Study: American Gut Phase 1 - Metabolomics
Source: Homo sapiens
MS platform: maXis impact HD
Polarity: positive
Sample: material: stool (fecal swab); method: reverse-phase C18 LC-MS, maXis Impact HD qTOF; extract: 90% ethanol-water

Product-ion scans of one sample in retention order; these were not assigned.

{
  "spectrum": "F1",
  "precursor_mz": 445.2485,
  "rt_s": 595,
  "peak_mz": [443.2955,417.8249,404.9696,400.6827,400.2355,399.7484,399.3952,399.2340,385.9983,162.1107,154.0553,140.0407,107.9637],
  "y": [981,210,219,162,1000,162,238,514,238,171,181,295,171]
}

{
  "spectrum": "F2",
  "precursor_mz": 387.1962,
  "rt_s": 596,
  "peak_mz": [387.1967,385.2557,385.0807,382.7227,382.2294,342.7711,341.1976,327.2811,318.9880,304.9817,216.9177,197.0734,139.9727],
  "y": [1000,383,36,46,37,50,111,55,27,36,34,43,36]
}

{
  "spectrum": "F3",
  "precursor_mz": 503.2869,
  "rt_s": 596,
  "peak_mz": [503.2822,501.3371,501.2892,500.3719,500.3187,477.4031,459.3580,457.2729,399.2237,353.2152,337.2338,319.1116,292.9590,226.1090,225.1231,168.0740],
  "y": [1000,244,48,52,56,54,44,185,56,40,60,46,58,44,48,36]
}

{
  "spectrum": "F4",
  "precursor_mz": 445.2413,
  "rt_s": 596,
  "peak_mz": [445.2393,443.3540,443.2959,429.3401,424.3767,400.2245,341.1978,303.1579,291.2169,255.9776,250.1738,232.9919,221.1370,204.1432,175.1034,160.9725,147.1133],
  "y": [1000,122,333,52,62,78,130,49,81,62,76,62,60,78,99,102,76]
}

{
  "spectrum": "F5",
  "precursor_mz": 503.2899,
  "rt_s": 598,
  "peak_mz": [503.2839,501.3393,501.2953,497.8166,483.8982,459.0074,458.2850,457.2726,445.9901,436.2829,429.3842,421.8355,351.0373,337.1790,287.0439,223.0592,207.9546,155.1080,133.0873,105.0662,89.0607,87.0414],
  "y": [1000,113,68,31,34,27,61,82,41,39,32,49,53,53,32,32,43,43,53,61,56,67]
}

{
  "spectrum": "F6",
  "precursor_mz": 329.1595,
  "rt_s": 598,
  "peak_mz": [329.1574,302.9878,286.9881,285.3035,284.2937,283.1565,264.9031,261.1314,225.1047,213.0121,172.9178,162.0523,135.0003,112.0145,90.9749],
  "y": [1000,61,125,92,76,64,80,86,49,101,86,52,67,70,101]
}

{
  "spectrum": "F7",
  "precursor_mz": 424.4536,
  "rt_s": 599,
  "peak_mz": [424.4557,422.4168,422.1468,421.0973,358.1234,329.2832,317.0390,303.2054,285.3001,258.2278,257.1694,255.0056,200.2051,195.1213,180.9861,165.1251,134.0997,133.0482,90.9752],
  "y": [1000,71,61,74,80,90,109,96,64,96,55,93,68,109,77,51,129,106,125]
}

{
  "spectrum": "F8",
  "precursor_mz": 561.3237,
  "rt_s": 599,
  "peak_mz": [561.3220,559.5179,559.3848,558.4378,558.3220,529.9228,515.3484,515.3125,496.3244,480.3182,469.3045,457.2695,397.1154,379.2437,344.2304,310.3038,309.1491,282.2819,267.0015,206.8639,184.0573,169.0428,163.1123,160.9673,127.0575,126.0690,124.0844,108.9866],
  "y": [1000,377,929,46,34,37,46,84,46,33,34,52,55,49,31,58,31,31,41,53,37,37,34,49,49,72,52,30]
}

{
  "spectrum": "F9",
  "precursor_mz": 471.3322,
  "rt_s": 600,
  "peak_mz": [471.3265,469.3077,468.9568,468.5303,468.4727,468.3534,468.3032,467.5225,461.8926,450.8806,436.9532,430.3712,409.2538,409.1820,355.0879,298.2482,162.0728,145.0686],
  "y": [1000,98,41,119,75,67,103,64,77,64,75,67,46,59,49,41,64,41]
}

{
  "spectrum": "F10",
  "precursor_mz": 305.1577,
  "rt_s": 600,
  "peak_mz": [303.1688,303.1232,279.0568,257.1390,113.0619,80.9439],
  "y": [552,621,655,896,1000,828]
}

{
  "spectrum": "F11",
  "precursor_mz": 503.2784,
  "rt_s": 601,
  "peak_mz": [501.3576,501.2939,501.1449,460.2806,459.3569,458.2942,457.2734,445.2372,400.2387,369.2634,368.9933,353.2202,341.1717,312.2939,175.0360,166.0940,165.1147,148.9507,140.0433,88.0471],
  "y": [311,437,214,194,291,583,1000,175,204,223,185,165,175,194,311,194,175,350,155,155]
}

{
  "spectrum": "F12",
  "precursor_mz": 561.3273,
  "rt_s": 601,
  "peak_mz": [561.3215,559.7745,559.4977,559.3820,559.3156,559.0142,558.3042,546.5095,527.3112,517.8120,515.3185,457.3028,394.2530,393.9461,392.8710,387.1991,377.8375,325.3156,310.2560,282.2406,265.2765,264.2740,258.1824,198.1344,193.1926,168.0755,164.9218,158.9700],
  "y": [1000,40,150,771,39,34,37,34,29,30,124,41,31,34,36,30,33,34,31,36,39,84,30,63,43,37,31,33]
}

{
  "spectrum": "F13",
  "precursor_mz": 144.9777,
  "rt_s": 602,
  "peak_mz": [144.9800,131.9610,124.0413,121.9648],
  "y": [491,183,24,1000]
}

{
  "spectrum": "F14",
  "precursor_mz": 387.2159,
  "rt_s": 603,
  "peak_mz": [385.2576,371.2285,369.4001,341.1847,318.9532,299.1403,284.1599,230.0305,228.8728,221.1330,216.9160,199.0676,188.0246,82.9446,80.9485],
  "y": [1000,116,155,613,142,142,148,123,110,116,155,181,155,226,142]
}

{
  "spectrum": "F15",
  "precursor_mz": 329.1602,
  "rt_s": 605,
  "peak_mz": [329.1554,327.3776,327.2553,327.1643,283.1489,241.9850,227.0861,197.0748,158.9591,90.9731],
  "y": [1000,33,46,30,37,33,44,43,57,30]
}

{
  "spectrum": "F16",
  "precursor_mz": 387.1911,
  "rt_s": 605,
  "peak_mz": [385.2525,385.2170,371.2557,341.1963,341.0168,272.0118,237.1383,217.0916,184.0461,161.0143,133.0859],
  "y": [1000,255,227,746,145,155,173,245,145,227,309]
}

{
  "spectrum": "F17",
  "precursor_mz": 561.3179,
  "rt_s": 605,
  "peak_mz": [561.3229,559.5093,559.3815,558.3610,558.2921,521.0062,515.3131,504.2195,503.2183,479.3158,471.2660,457.3352,457.2703,435.2348,399.2338,396.9722,327.3216,310.2958,282.2821,264.2474,252.0982,219.2071,214.1042,170.9655,165.0844,142.0211,133.9861,125.0702],
  "y": [1000,201,784,33,45,34,36,49,49,52,33,33,48,39,40,39,43,45,111,42,45,46,45,61,39,70,42,36]
}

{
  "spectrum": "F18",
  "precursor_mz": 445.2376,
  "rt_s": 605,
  "peak_mz": [445.2415,443.3281,443.2184,436.5014,404.9694,399.2439,376.9608,361.8774,361.1625,341.1816,321.2349,210.1149,189.0888,177.1059,134.0902,80.9487],
  "y": [1000,352,65,47,54,40,54,98,42,44,56,72,42,47,44,51]
}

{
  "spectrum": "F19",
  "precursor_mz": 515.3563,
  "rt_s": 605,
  "peak_mz": [515.3525,513.4281,513.2635,513.2287,513.1959,512.5032,512.3608,512.3079,487.8705,479.3298,469.3066,458.3421,457.3346,446.2461,428.3656,344.9179,299.0628,286.1295,263.0745,257.2679,256.2569,176.9634,156.0611,124.0886,87.0444,80.9436],
  "y": [1000,42,28,28,27,51,28,57,51,37,31,27,33,45,43,28,42,33,37,52,30,40,37,42,36,37]
}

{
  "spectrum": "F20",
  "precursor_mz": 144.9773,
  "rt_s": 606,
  "peak_mz": [131.9610,121.9650],
  "y": [237,1000]
}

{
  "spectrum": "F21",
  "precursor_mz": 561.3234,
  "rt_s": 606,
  "peak_mz": [561.3264,559.6497,559.5179,559.3835,559.2894,558.4503,536.8768,515.3325,507.4241,483.1940,466.7913,443.4244,437.1969,413.2754,411.2463,407.1949,371.0033,326.8802,313.1932,311.1363,310.3194,282.2766,264.2826,262.0986,249.1448,185.1220,165.0880,140.0645],
  "y": [884,52,181,1000,82,34,47,64,52,52,64,80,43,56,49,36,36,52,43,49,32,97,80,39,47,90,45,45]
}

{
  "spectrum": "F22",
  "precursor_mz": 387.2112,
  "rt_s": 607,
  "peak_mz": [385.2984,385.2621,385.1732,384.7026,383.9672,369.3813,342.1953,341.2059,339.3419,339.2136,330.7499,318.9857,305.2617,299.1435,285.1155,261.1118,243.8038,137.0466,95.0867,90.9754,80.9479],
  "y": [709,1000,316,222,137,137,214,427,462,180,316,197,274,171,205,231,145,214,171,239,145]
}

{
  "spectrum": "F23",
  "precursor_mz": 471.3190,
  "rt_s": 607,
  "peak_mz": [469.3444,469.3083,468.5365,468.4830,468.3110,425.3550,423.3259,401.0010,366.9452,352.1390,303.8939,275.2745,243.0774,231.2519,80.9473],
  "y": [509,474,404,456,509,368,351,684,368,298,421,386,351,421,1000]
}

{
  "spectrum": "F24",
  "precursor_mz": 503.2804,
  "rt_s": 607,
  "peak_mz": [503.2834,501.3309,501.2433,500.3683,484.0274,473.2047,458.2846,437.2371,415.2341,412.2778,371.2263,370.2311,311.2899,283.2506,200.0957,155.0126],
  "y": [1000,91,36,77,43,77,43,64,50,52,46,43,73,55,52,55]
}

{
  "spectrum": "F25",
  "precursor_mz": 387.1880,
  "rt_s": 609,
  "peak_mz": [385.3394,385.2917,385.2545,385.1807,385.1419,384.7455,342.2133,341.2005,340.9656,329.1505,329.1004,306.0539,304.9706,184.8845,184.1651],
  "y": [113,206,1000,92,122,80,143,261,71,67,71,101,97,76,92]
}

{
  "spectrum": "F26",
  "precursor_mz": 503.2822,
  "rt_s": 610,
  "peak_mz": [503.2841,501.4177,501.3815,501.3428,500.2940,458.2799,457.2819,439.1769,437.2209,437.1873,399.2394,364.9784,349.1732,346.1741,335.9019,333.8430,309.9479,250.2550,239.2362,208.0281,167.0739,165.9248,124.1231,90.9721],
  "y": [1000,29,30,121,29,40,37,30,35,76,40,23,21,23,21,29,24,20,35,23,48,21,47,27]
}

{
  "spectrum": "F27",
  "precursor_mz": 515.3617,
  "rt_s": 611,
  "peak_mz": [515.3566,513.4957,513.3232,512.9484,512.4994,512.3497,489.8350,468.3635,467.3522,455.2770,445.7789,427.2572,411.2760,371.2852,370.9539,363.0848,337.1928,330.9765,288.2012,286.9918,284.2709,257.2669,256.2626,239.1334,165.0866,140.0666,97.0980],
  "y": [1000,50,58,24,88,45,42,29,40,35,21,24,22,31,40,29,21,30,30,29,26,26,69,24,35,52,40]
}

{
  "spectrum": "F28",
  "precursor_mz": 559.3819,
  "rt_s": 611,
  "peak_mz": [559.3785,557.3974,557.3250,556.4095,556.3518,552.1097,515.3208,495.2956,493.2416,465.2591,458.2446,457.2810,445.9708,437.1955,417.0632,416.2301,353.2341,343.8583,314.9716,291.1243,277.2081,203.1262,174.0907,165.0894,146.0886,124.0856,90.9734,87.0396],
  "y": [1000,59,40,59,31,37,68,33,35,61,44,64,59,44,40,45,40,44,68,78,54,38,42,35,54,38,40,42]
}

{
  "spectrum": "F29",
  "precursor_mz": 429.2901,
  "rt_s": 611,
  "peak_mz": [429.2855,427.7775,427.3455,427.2974,423.7170,345.2354,311.3026,305.1023,303.2379,283.0615,261.0753,226.9511,175.1076,167.0720,165.0897],
  "y": [488,64,117,1000,45,64,64,84,53,64,59,50,86,89,78]
}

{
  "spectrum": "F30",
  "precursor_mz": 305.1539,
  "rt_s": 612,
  "peak_mz": [305.1583,303.3098,303.1034,215.0755],
  "y": [1000,136,129,49]
}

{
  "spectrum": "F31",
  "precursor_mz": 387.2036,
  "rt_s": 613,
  "peak_mz": [385.2574,385.0165,384.9731,371.2234,369.1971,341.1854,338.3885,314.6788,313.1560,311.2050,306.9470,283.1489,221.1624,216.9159,174.0884,145.0388,81.0709,77.0028],
  "y": [1000,119,102,136,90,260,226,209,141,107,113,328,102,147,113,147,124,181]
}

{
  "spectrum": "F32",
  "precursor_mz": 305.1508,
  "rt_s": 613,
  "peak_mz": [303.1472,191.0266],
  "y": [1000,634]
}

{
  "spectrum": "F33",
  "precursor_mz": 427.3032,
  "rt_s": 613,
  "peak_mz": [427.3021,425.2937,424.7281,424.4460,381.2961,380.7630,291.1225,235.0982,220.0912,190.8936,164.9176,137.0438],
  "y": [1000,56,47,53,58,119,83,67,58,64,50,67]
}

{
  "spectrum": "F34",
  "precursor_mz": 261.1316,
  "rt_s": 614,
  "peak_mz": [261.1307,235.0280,193.0480,109.0649,102.0559],
  "y": [1000,48,74,71,62]
}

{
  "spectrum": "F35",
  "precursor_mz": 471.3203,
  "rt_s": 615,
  "peak_mz": [469.3077,468.5305,468.4804,468.3691,468.1999,428.9977,300.1591,245.1577,235.0954,203.1267,196.1388,193.1209],
  "y": [892,865,892,1000,486,730,486,622,486,757,595,757]
}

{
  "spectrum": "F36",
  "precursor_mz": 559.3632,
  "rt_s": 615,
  "peak_mz": [557.4393,557.4071,557.3587,557.3058,556.5362,556.3820,556.2714,534.3224,525.3572,515.3047,507.3326,486.9860,483.4063,479.3750,473.2680,425.0213,420.3492,323.3031,315.7978,203.1138,198.8590,193.0382,171.0048,87.0437],
  "y": [394,470,470,349,258,1000,273,334,318,409,409,242,242,697,349,273,258,318,515,470,258,288,364,561]
}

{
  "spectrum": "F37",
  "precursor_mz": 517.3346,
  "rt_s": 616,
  "peak_mz": [517.3275,515.4570,515.3542,515.2456,507.9422,497.3148,480.3168,479.3712,479.3171,473.9677,469.3207,458.1679,457.3437,457.2812,445.2086,404.2419,387.0109,383.0269,375.1645,295.1457,90.9721],
  "y": [243,67,1000,79,31,31,30,31,53,46,30,30,74,33,30,43,49,33,35,30,33]
}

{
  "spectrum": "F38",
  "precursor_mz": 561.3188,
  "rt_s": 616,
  "peak_mz": [561.3248,559.5190,559.3821,559.3137,516.3216,515.3186,514.3815,513.3825,508.5901,503.2752,457.2839,402.2127,401.2407,395.3120,393.2934,377.1810,369.2326,365.7598,354.9110,330.2148,310.3033,310.2620,282.2708,229.0759,161.0177,140.0420,124.0819,80.9448],
  "y": [997,166,1000,104,73,141,43,63,43,39,50,52,41,41,54,52,41,73,66,61,89,39,45,45,39,48,50,38]
}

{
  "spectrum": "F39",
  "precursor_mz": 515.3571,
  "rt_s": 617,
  "peak_mz": [515.3557,513.5147,513.3441,512.3420,507.9875,492.0760,469.2957,468.3553,447.0140,444.8163,433.3154,429.3744,411.2612,337.0939,312.2998,301.1962,288.9731,283.2633,281.1000,228.2265,208.8738,171.1337],
  "y": [1000,60,98,84,42,63,37,42,58,51,60,60,37,44,44,60,53,40,37,49,51,81]
}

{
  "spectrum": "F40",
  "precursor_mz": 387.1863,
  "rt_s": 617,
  "peak_mz": [385.2588,385.2177,341.1912,321.1401,318.9850,295.1885,225.0439,133.0827,132.0012,130.9660,90.9723],
  "y": [1000,238,452,381,250,345,238,381,202,190,369]
}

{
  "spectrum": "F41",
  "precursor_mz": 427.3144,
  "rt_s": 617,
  "peak_mz": [411.1830,384.9698,317.1498,299.1845,181.0851,175.0351,90.9768],
  "y": [500,706,588,1000,647,529,824]
}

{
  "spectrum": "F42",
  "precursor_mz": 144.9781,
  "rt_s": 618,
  "peak_mz": [144.9773,131.9595,122.9724,122.0691,121.9641],
  "y": [215,134,128,20,1000]
}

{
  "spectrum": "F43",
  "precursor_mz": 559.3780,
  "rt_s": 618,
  "peak_mz": [559.3802,557.3840,557.3503,557.2840,556.5243,556.4031,556.3677,555.4346,547.1114,541.3762,518.9738,515.3056,479.3130,454.9585,415.2232,384.9948,257.0952,256.0395,204.0958,158.9624,132.9817,123.0496,117.0897,90.9737,87.0515],
  "y": [1000,91,83,36,37,148,93,42,31,42,34,39,37,37,28,29,33,60,33,31,31,49,39,34,39]
}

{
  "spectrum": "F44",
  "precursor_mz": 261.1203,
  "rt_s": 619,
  "peak_mz": [220.8677,90.9743],
  "y": [649,1000]
}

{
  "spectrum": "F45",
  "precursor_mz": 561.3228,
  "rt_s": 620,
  "peak_mz": [561.3218,559.5137,559.3804,516.0419,515.3058,511.9662,505.0073,504.2888,503.3141,486.4810,468.1776,455.7287,453.9248,437.2758,369.2247,350.9940,341.2368,327.3391,310.3052,283.1487,282.2778,244.9905,190.8941,162.9053,158.9563,143.0803,85.0984,77.0865],
  "y": [1000,499,590,29,32,30,28,28,33,27,28,37,46,28,28,26,37,73,31,27,47,37,35,30,27,48,27,23]
}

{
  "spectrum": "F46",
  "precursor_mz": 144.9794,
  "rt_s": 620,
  "peak_mz": [144.9828,131.9591,123.9627,121.9641,103.9546],
  "y": [222,229,55,1000,28]
}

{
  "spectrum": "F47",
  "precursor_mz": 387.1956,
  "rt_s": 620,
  "peak_mz": [387.1988,385.3011,385.2509,385.2114,385.0258,368.3925,360.1977,348.9816,341.1970,341.1608,321.1396,302.1539,251.1303,248.1038,242.2852,177.1027,146.9983,123.1133,96.9214,80.9434],
  "y": [1000,74,264,59,27,69,44,51,71,30,29,37,46,29,46,52,36,46,47,93]
}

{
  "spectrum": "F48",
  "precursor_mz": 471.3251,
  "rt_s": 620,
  "peak_mz": [471.3303,469.3178,469.2860,469.2372,468.3705,468.2549,445.5251,430.9925,427.1597,408.9742,406.6964,404.0791,397.1351,386.9834,343.1707,331.2161,273.2378,215.0476,209.0724,179.1321,176.0222],
  "y": [1000,38,42,36,47,47,42,42,34,76,44,38,57,78,66,40,57,44,38,49,57]
}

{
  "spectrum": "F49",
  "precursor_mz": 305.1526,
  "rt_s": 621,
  "peak_mz": [305.1553,303.1487,303.1069,300.1900,113.0562],
  "y": [1000,104,74,74,71]
}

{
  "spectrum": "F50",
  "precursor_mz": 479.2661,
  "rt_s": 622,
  "peak_mz": [476.3423,457.1273,438.9721,435.3578,375.1718,366.0201,343.2248,311.1371,268.8138,177.1639,174.9756,173.1369,123.1159,116.9889,98.9818],
  "y": [321,375,428,982,357,482,464,964,482,339,411,536,411,339,1000]
}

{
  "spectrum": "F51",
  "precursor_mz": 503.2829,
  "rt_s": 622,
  "peak_mz": [503.2776,501.3383,501.3007,500.3897,500.1768,499.2718,480.2824,480.2552,458.2649,457.2749,455.9893,346.3434,311.2923],
  "y": [1000,163,108,41,74,57,57,53,55,167,43,67,55]
}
